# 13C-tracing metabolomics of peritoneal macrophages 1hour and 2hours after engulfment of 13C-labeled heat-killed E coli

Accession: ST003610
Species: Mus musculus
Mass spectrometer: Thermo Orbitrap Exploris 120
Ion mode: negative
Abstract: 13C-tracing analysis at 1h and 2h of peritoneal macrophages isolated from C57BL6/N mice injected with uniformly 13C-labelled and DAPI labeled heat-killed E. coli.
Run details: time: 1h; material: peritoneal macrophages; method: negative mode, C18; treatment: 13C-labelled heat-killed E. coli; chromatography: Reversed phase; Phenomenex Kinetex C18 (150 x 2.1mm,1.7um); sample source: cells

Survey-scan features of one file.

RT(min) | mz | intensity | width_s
2.24 | 841.502 | 1.2e6 | 1
2.24 | 535.403 | 9.6e5 | 10
2.24 | 450.297 | 7.2e5 | 12
2.24 | 269.212 | 1.2e6 | 3
2.24 | 687.579 | 6.8e5 | 13
2.25 | 319.228 | 1.8e6 | 1
2.25 | 701.594 | 1.3e6 | 14
2.25 | 185.155 | 1.2e6 | 2
2.25 | 362.282 | 6.5e5 | 14
2.26 | 817.503 | 1.7e6 | 1
2.26 | 116.929 | 1.9e7 | 3
2.26 | 366.221 | 4.5e6 | 1
2.27 | 867.518 | 1.5e6 | 1
2.28 | 834.528 | 1.6e6 | 13
2.28 | 843.518 | 8.4e5 | 3
2.28 | 116.929 | 2.2e7 | 1
2.28 | 202.079 | 3.8e6 | 23
2.28 | 515.450 | 1.1e6 | 2
2.28 | 467.287 | 1.3e7 | 22
2.28 | 366.222 | 4.0e6 | 4
2.28 | 407.266 | 2.7e6 | 21
2.28 | 389.296 | 1.9e6 | 8
2.28 | 593.373 | 1.7e6 | 18
2.28 | 329.288 | 1.3e6 | 17
2.28 | 839.564 | 1.1e6 | 6
2.28 | 793.502 | 6.7e5 | 2
2.29 | 788.545 | 2.7e6 | 12
2.29 | 811.533 | 2.3e6 | 11
2.29 | 786.529 | 2.0e6 | 35
2.29 | 117.929 | 2.8e6 | 4
2.29 | 470.261 | 1.5e6 | 21
2.29 | 297.244 | 1.3e6 | 2
2.29 | 533.352 | 1.1e6 | 18
2.29 | 685.965 | 1.0e6 | 27
2.29 | 339.200 | 1.0e6 | 44
2.29 | 437.128 | 8.7e5 | 2
2.30 | 835.533 | 8.8e5 | 8
2.31 | 869.534 | 2.5e6 | 1
2.31 | 812.540 | 9.0e5 | 9
2.31 | 379.244 | 7.6e5 | 16
2.31 | 199.170 | 6.9e5 | 2
2.31 | 134.895 | 7.9e6 | 3
2.31 | 810.529 | 4.9e6 | 9
2.31 | 117.929 | 3.2e6 | 1
2.31 | 838.561 | 1.6e6 | 10
2.31 | 881.518 | 1.4e6 | 1
2.31 | 452.279 | 7.1e5 | 2
2.31 | 790.538 | 7.0e5 | 9
2.32 | 760.514 | 8.6e5 | 12
2.32 | 165.041 | 1.4e6 | 2
2.32 | 423.074 | 7.9e5 | 2
2.33 | 80.917 | 6.8e5 | 36
2.33 | 117.929 | 3.0e6 | 1
2.33 | 819.518 | 3.2e6 | 1
2.34 | 202.079 | 3.9e6 | 4
2.35 | 366.222 | 2.0e6 | 5
2.35 | 698.471 | 1.3e6 | 35
2.35 | 857.518 | 1.1e7 | 2
2.36 | 883.534 | 6.9e6 | 2
2.36 | 343.171 | 1.0e7 | 16
2.36 | 342.173 | 1.3e6 | 15
2.37 | 205.160 | 2.7e6 | 1
2.37 | 325.184 | 1.6e6 | 78
2.37 | 401.141 | 1.5e6 | 18
2.37 | 795.518 | 9.4e5 | 1
2.37 | 297.153 | 8.6e5 | 35
2.37 | 821.533 | 6.9e5 | 2
2.38 | 116.929 | 2.9e7 | 2
2.38 | 341.174 | 2.8e7 | 17
2.38 | 444.246 | 4.2e6 | 31
2.38 | 199.170 | 3.7e6 | 1
2.38 | 344.175 | 1.4e6 | 15
2.38 | 299.259 | 9.8e5 | 3
2.38 | 397.254 | 8.7e5 | 17
2.38 | 381.260 | 8.3e5 | 16
2.38 | 117.929 | 3.2e6 | 2
2.38 | 833.519 | 2.4e6 | 2
2.38 | 505.375 | 7.0e5 | 2
2.39 | 529.466 | 2.9e6 | 2
2.39 | 271.228 | 1.0e6 | 2
2.39 | 158.939 | 1.9e6 | 10
2.39 | 403.138 | 7.4e5 | 18
2.40 | 859.534 | 3.0e6 | 3
2.40 | 446.243 | 1.7e6 | 31
2.40 | 114.934 | 1.5e6 | 12
2.40 | 685.463 | 1.2e6 | 24
2.40 | 297.244 | 6.5e5 | 4
2.41 | 117.929 | 3.3e6 | 4
2.41 | 145.963 | 2.0e6 | 21
2.42 | 83.025 | 9.5e5 | 2
2.42 | 436.283 | 8.4e5 | 4
2.42 | 771.518 | 7.2e5 | 1
2.42 | 843.539 | 1.2e6 | 2
2.43 | 869.555 | 3.0e6 | 2
2.44 | 366.222 | 1.1e6 | 1
2.46 | 117.929 | 3.4e6 | 3
2.46 | 909.550 | 1.5e6 | 1
2.46 | 366.222 | 7.1e5 | 5
2.47 | 369.269 | 6.5e5 | 5
2.48 | 116.929 | 2.8e7 | 3
2.48 | 145.963 | 1.7e6 | 1
2.49 | 135.895 | 1.4e6 | 25
2.49 | 445.239 | 7.3e6 | 31
2.49 | 114.934 | 1.5e6 | 4
2.49 | 265.148 | 1.1e6 | 56
2.50 | 443.242 | 2.0e7 | 32
2.50 | 202.079 | 3.5e6 | 30
2.50 | 441.263 | 3.1e6 | 41
2.50 | 145.963 | 1.9e6 | 2
2.50 | 536.381 | 1.3e6 | 80
2.51 | 693.472 | 1.1e6 | 2
2.51 | 213.186 | 6.9e5 | 2
2.51 | 823.549 | 6.8e5 | 2
2.51 | 98.395 | 6.8e5 | 1
2.52 | 311.169 | 1.9e6 | 79
2.52 | 885.550 | 5.2e7 | 2
2.52 | 116.929 | 2.7e7 | 2
2.52 | 719.487 | 7.4e6 | 2
2.52 | 98.395 | 2.5e6 | 1
2.52 | 98.507 | 1.1e6 | 2
2.52 | 698.973 | 1.1e6 | 37
2.53 | 136.892 | 4.2e6 | 7
2.53 | 117.929 | 3.5e6 | 3
2.53 | 367.269 | 1.3e6 | 4
2.53 | 911.566 | 1.1e6 | 2
2.54 | 116.929 | 3.0e7 | 2
2.55 | 835.534 | 2.6e6 | 2
2.55 | 117.929 | 2.9e6 | 2
2.56 | 136.892 | 3.5e6 | 2
2.56 | 745.503 | 8.5e5 | 2
2.56 | 327.233 | 6.8e5 | 1
2.59 | 116.929 | 2.6e7 | 2
2.59 | 773.534 | 6.4e5 | 2
2.60 | 861.550 | 3.8e6 | 3
2.60 | 564.344 | 7.4e5 | 3
2.60 | 365.253 | 7.3e5 | 3
2.60 | 116.929 | 2.8e7 | 1
2.61 | 158.939 | 2.6e6 | 14
2.61 | 589.336 | 1.9e6 | 83
2.61 | 367.269 | 1.5e6 | 41
2.61 | 515.282 | 9.1e5 | 68
2.62 | 136.892 | 3.7e6 | 2
2.63 | 134.895 | 1.1e7 | 1
2.63 | 145.963 | 2.0e6 | 8
2.64 | 116.929 | 2.8e7 | 2
2.64 | 136.892 | 5.0e6 | 2
2.64 | 714.508 | 7.2e5 | 14
2.64 | 117.929 | 3.4e6 | 2
2.64 | 442.266 | 7.3e5 | 35
2.64 | 227.202 | 5.6e6 | 2
2.64 | 557.497 | 2.4e6 | 2
2.65 | 116.929 | 2.7e7 | 1
2.66 | 303.233 | 1.4e6 | 2
2.67 | 887.566 | 2.4e6 | 2
2.67 | 145.963 | 1.8e6 | 1
2.67 | 136.892 | 4.3e6 | 4
2.67 | 587.339 | 4.1e6 | 85
2.67 | 117.929 | 3.4e6 | 4
2.67 | 871.571 | 9.9e5 | 2
2.68 | 365.265 | 1.0e8 | 80
2.68 | 116.929 | 2.9e7 | 1
2.68 | 145.963 | 1.7e6 | 1
2.68 | 369.268 | 7.7e5 | 7
2.69 | 145.963 | 1.8e6 | 2
2.69 | 253.217 | 1.4e6 | 4
2.72 | 733.503 | 2.3e6 | 2
2.73 | 136.892 | 5.1e6 | 4
2.73 | 365.249 | 6.6e5 | 7
2.75 | 913.581 | 1.6e6 | 3
2.75 | 279.233 | 1.4e6 | 2
2.77 | 145.963 | 1.8e6 | 5
2.77 | 389.303 | 1.1e6 | 2
2.77 | 241.217 | 7.6e5 | 2
2.77 | 126.965 | 6.7e5 | 117
2.78 | 116.929 | 2.7e7 | 3
2.78 | 117.929 | 3.4e6 | 14
2.78 | 722.513 | 1.4e7 | 18
2.78 | 368.266 | 6.9e6 | 82
2.78 | 136.892 | 4.7e6 | 2
2.79 | 134.895 | 1.2e7 | 1
2.81 | 487.268 | 9.3e5 | 71
2.82 | 114.935 | 1.1e6 | 1
2.82 | 136.892 | 4.1e6 | 1
2.82 | 241.217 | 1.3e6 | 2
2.82 | 365.250 | 6.6e5 | 12
2.84 | 116.929 | 2.6e7 | 1
2.85 | 721.503 | 1.7e6 | 2
2.85 | 153.869 | 1.0e6 | 19
2.86 | 136.892 | 4.8e6 | 2
2.86 | 116.929 | 2.5e7 | 5
2.86 | 747.518 | 6.0e6 | 2
2.86 | 369.268 | 6.6e5 | 8
2.87 | 136.892 | 4.7e6 | 1
2.87 | 135.895 | 1.8e6 | 10
2.92 | 116.929 | 2.3e7 | 1
2.93 | 136.892 | 5.1e6 | 2
2.93 | 749.532 | 2.2e6 | 32
2.93 | 145.963 | 1.8e6 | 2
2.93 | 393.296 | 8.7e5 | 73
2.95 | 114.934 | 1.2e6 | 2
2.95 | 116.929 | 2.5e7 | 4
2.95 | 112.986 | 8.0e5 | 46
2.96 | 863.565 | 9.2e5 | 4
2.97 | 158.939 | 2.7e6 | 21
2.98 | 117.929 | 2.6e6 | 1
3.00 | 145.963 | 1.8e6 | 4
3.02 | 134.895 | 1.9e7 | 19
3.02 | 136.892 | 6.3e6 | 4
3.02 | 419.152 | 1.9e6 | 58
3.02 | 132.900 | 1.0e6 | 30
3.02 | 417.341 | 6.9e5 | 3
3.03 | 255.233 | 5.6e7 | 2
3.03 | 585.529 | 9.7e6 | 2
3.03 | 351.221 | 2.0e6 | 2
3.03 | 135.895 | 2.0e6 | 5
3.03 | 729.626 | 7.8e5 | 3
3.03 | 291.210 | 8.5e5 | 3
3.03 | 511.473 | 8.1e5 | 2
3.04 | 116.929 | 2.2e7 | 2
3.05 | 136.892 | 5.5e6 | 4
3.05 | 158.939 | 3.1e6 | 5
3.06 | 572.482 | 1.1e6 | 9
3.07 | 369.258 | 1.3e6 | 78
3.08 | 281.249 | 4.1e6 | 2
3.08 | 611.544 | 7.4e5 | 2
3.09 | 512.362 | 6.5e6 | 80
3.10 | 135.895 | 1.5e6 | 2
3.10 | 481.331 | 7.0e5 | 75
3.10 | 116.929 | 2.3e7 | 1
3.10 | 155.866 | 9.7e5 | 28
3.11 | 116.929 | 2.6e7 | 1
3.11 | 135.895 | 2.1e6 | 2
3.11 | 153.869 | 1.3e6 | 14
3.11 | 145.963 | 1.7e6 | 5
3.11 | 80.917 | 6.7e5 | 35
3.12 | 509.362 | 5.7e7 | 82
3.12 | 341.174 | 1.2e7 | 49
3.12 | 513.356 | 1.0e6 | 69
3.15 | 116.929 | 2.6e7 | 2
3.15 | 342.173 | 7.3e5 | 40
3.16 | 485.271 | 1.7e6 | 82
3.16 | 135.895 | 1.7e6 | 2
3.17 | 145.963 | 1.9e6 | 3
3.18 | 342.178 | 1.4e6 | 47
3.19 | 116.929 | 2.8e7 | 3
3.19 | 136.892 | 4.6e6 | 2
3.19 | 135.895 | 1.9e6 | 1
3.19 | 421.148 | 9.3e5 | 57
3.20 | 343.171 | 4.7e6 | 49
3.20 | 816.532 | 1.5e6 | 48
3.22 | 134.895 | 1.6e7 | 1
3.22 | 136.892 | 5.3e6 | 4
3.22 | 135.895 | 1.9e6 | 2
3.22 | 145.963 | 1.9e6 | 2
3.22 | 817.535 | 8.2e5 | 49
3.23 | 158.939 | 3.8e6 | 11
3.23 | 117.929 | 3.1e6 | 7
3.25 | 117.929 | 3.3e6 | 1
3.27 | 135.895 | 1.5e6 | 2
3.27 | 393.278 | 8.3e5 | 2
3.27 | 117.929 | 3.0e6 | 1
3.28 | 269.249 | 7.4e5 | 2
3.29 | 117.929 | 3.4e6 | 2
3.30 | 116.929 | 2.8e7 | 6
3.30 | 135.895 | 1.5e6 | 7
3.30 | 145.963 | 1.9e6 | 4
3.32 | 145.963 | 1.6e6 | 2
3.32 | 117.929 | 3.1e6 | 1
3.33 | 116.929 | 2.8e7 | 2
3.33 | 158.939 | 3.6e6 | 5
3.34 | 117.929 | 3.1e6 | 1
3.36 | 117.929 | 3.1e6 | 2
3.37 | 145.963 | 1.7e6 | 3
3.38 | 513.366 | 8.6e5 | 59
3.38 | 158.939 | 3.7e6 | 3
3.38 | 654.462 | 1.1e6 | 54
3.40 | 117.929 | 3.3e6 | 1
3.41 | 117.929 | 3.3e6 | 4
3.41 | 145.963 | 1.8e6 | 2
3.44 | 116.929 | 2.7e7 | 1
3.46 | 116.929 | 2.8e7 | 2
3.46 | 571.325 | 1.2e6 | 58
3.46 | 570.331 | 1.1e6 | 56
3.46 | 112.986 | 6.7e5 | 26
3.46 | 135.895 | 1.4e6 | 3
3.47 | 136.892 | 4.0e6 | 6
3.47 | 158.939 | 3.7e6 | 7
3.48 | 117.929 | 3.2e6 | 2
3.51 | 367.269 | 9.1e5 | 11
3.51 | 775.549 | 9.0e5 | 5
3.51 | 155.866 | 7.9e5 | 8
3.52 | 145.963 | 1.8e6 | 3
3.55 | 677.550 | 7.5e6 | 40
3.55 | 136.892 | 4.8e6 | 2
3.55 | 569.329 | 2.8e6 | 61
3.55 | 135.895 | 1.8e6 | 2
3.55 | 749.589 | 1.5e6 | 28
3.55 | 655.455 | 9.1e5 | 43
3.55 | 401.141 | 8.3e5 | 46
3.57 | 116.929 | 3.1e7 | 3
3.57 | 751.585 | 6.5e5 | 25
3.58 | 523.378 | 9.0e5 | 43
3.59 | 135.895 | 1.7e6 | 4
3.59 | 757.657 | 6.9e5 | 4
3.59 | 283.264 | 4.5e7 | 3
3.59 | 613.560 | 5.2e6 | 3
3.59 | 319.241 | 2.9e6 | 2
3.59 | 379.252 | 2.3e6 | 3
3.59 | 445.372 | 7.1e5 | 3
3.59 | 344.175 | 6.4e5 | 8
3.59 | 275.054 | 3.9e6 | 68
3.59 | 118.927 | 9.6e5 | 21
3.60 | 158.939 | 4.5e6 | 5
3.61 | 117.929 | 4.1e6 | 4
3.61 | 145.963 | 1.8e6 | 5
3.61 | 118.927 | 1.1e6 | 1
3.63 | 158.939 | 5.0e6 | 1
3.63 | 755.527 | 8.3e5 | 35
3.63 | 136.892 | 6.5e6 | 4
3.63 | 135.895 | 2.5e6 | 4
3.63 | 653.459 | 2.1e6 | 53
3.63 | 153.869 | 1.7e6 | 14
3.63 | 155.866 | 1.1e6 | 10
3.64 | 116.929 | 3.6e7 | 2
3.64 | 158.939 | 5.2e6 | 6
3.65 | 116.929 | 4.2e7 | 2
3.65 | 277.051 | 2.0e6 | 66
3.66 | 118.927 | 1.3e6 | 3
3.68 | 159.939 | 6.8e5 | 18
3.69 | 114.934 | 2.6e6 | 14
3.69 | 141.017 | 7.0e5 | 2
3.69 | 116.929 | 4.7e7 | 3
3.69 | 473.385 | 1.1e6 | 6
3.70 | 467.287 | 6.4e5 | 31
3.70 | 134.895 | 1.3e7 | 1
3.70 | 117.929 | 5.6e6 | 6
3.70 | 118.927 | 1.5e6 | 3
3.71 | 774.544 | 7.3e5 | 25
3.71 | 766.539 | 7.1e6 | 13
3.71 | 750.545 | 2.2e6 | 39
3.71 | 698.471 | 1.2e6 | 2
3.71 | 593.373 | 8.7e5 | 7
3.71 | 103.040 | 7.8e5 | 4
3.71 | 299.099 | 7.4e5 | 16
3.71 | 742.540 | 7.0e5 | 11
3.71 | 88.004 | 6.8e5 | 3
3.72 | 136.892 | 4.8e6 | 3
3.72 | 737.537 | 3.8e6 | 31
3.72 | 786.529 | 2.2e6 | 2
3.72 | 239.078 | 2.0e6 | 18
3.72 | 788.545 | 1.8e6 | 2
3.72 | 838.560 | 1.5e6 | 2
3.72 | 155.002 | 1.5e6 | 3
3.72 | 810.529 | 1.3e6 | 2
3.72 | 89.024 | 1.1e6 | 2
3.72 | 701.594 | 9.0e5 | 8
3.72 | 840.576 | 8.3e5 | 3
3.72 | 165.019 | 6.8e5 | 2
3.72 | 533.406 | 8.0e6 | 7
3.72 | 391.305 | 3.6e6 | 5
3.72 | 761.581 | 3.2e6 | 3
3.72 | 377.086 | 1.7e6 | 2
3.73 | 375.294 | 1.3e7 | 4
3.73 | 519.391 | 4.5e6 | 1
3.73 | 365.219 | 3.0e6 | 4
3.73 | 305.197 | 2.7e6 | 4
3.73 | 221.121 | 1.3e6 | 4
3.73 | 92.928 | 1.2e6 | 4
3.73 | 94.925 | 8.4e5 | 4
3.73 | 747.566 | 7.0e5 | 3
3.73 | 141.017 | 5.6e6 | 2
3.73 | 351.203 | 1.4e6 | 2
3.73 | 132.900 | 1.0e6 | 12
3.75 | 141.017 | 1.1e7 | 2
3.75 | 127.001 | 2.4e6 | 2
3.75 | 196.902 | 8.5e5 | 1
3.75 | 136.892 | 8.3e6 | 2
3.75 | 236.916 | 7.4e5 | 1
3.76 | 200.893 | 3.8e6 | 3
3.76 | 201.893 | 6.5e5 | 2
3.76 | 118.924 | 3.3e6 | 1
3.76 | 135.895 | 2.8e6 | 10
3.76 | 132.900 | 1.3e6 | 6
3.77 | 122.970 | 2.0e6 | 2
3.77 | 134.895 | 2.4e7 | 4
3.77 | 360.839 | 1.4e6 | 2
3.77 | 96.960 | 1.1e6 | 2
3.78 | 98.972 | 1.8e6 | 3
3.78 | 180.941 | 1.0e6 | 4
3.78 | 278.870 | 9.9e5 | 3
3.78 | 276.875 | 3.3e6 | 5
3.78 | 178.945 | 1.5e6 | 4
3.78 | 198.897 | 7.7e5 | 4
3.78 | 277.874 | 6.7e5 | 5
3.79 | 340.796 | 6.7e5 | 9
3.80 | 236.916 | 8.5e5 | 4
3.80 | 116.929 | 5.8e6 | 4
3.81 | 134.895 | 1.9e7 | 2
3.82 | 216.854 | 1.1e6 | 4
3.82 | 145.963 | 1.5e6 | 4
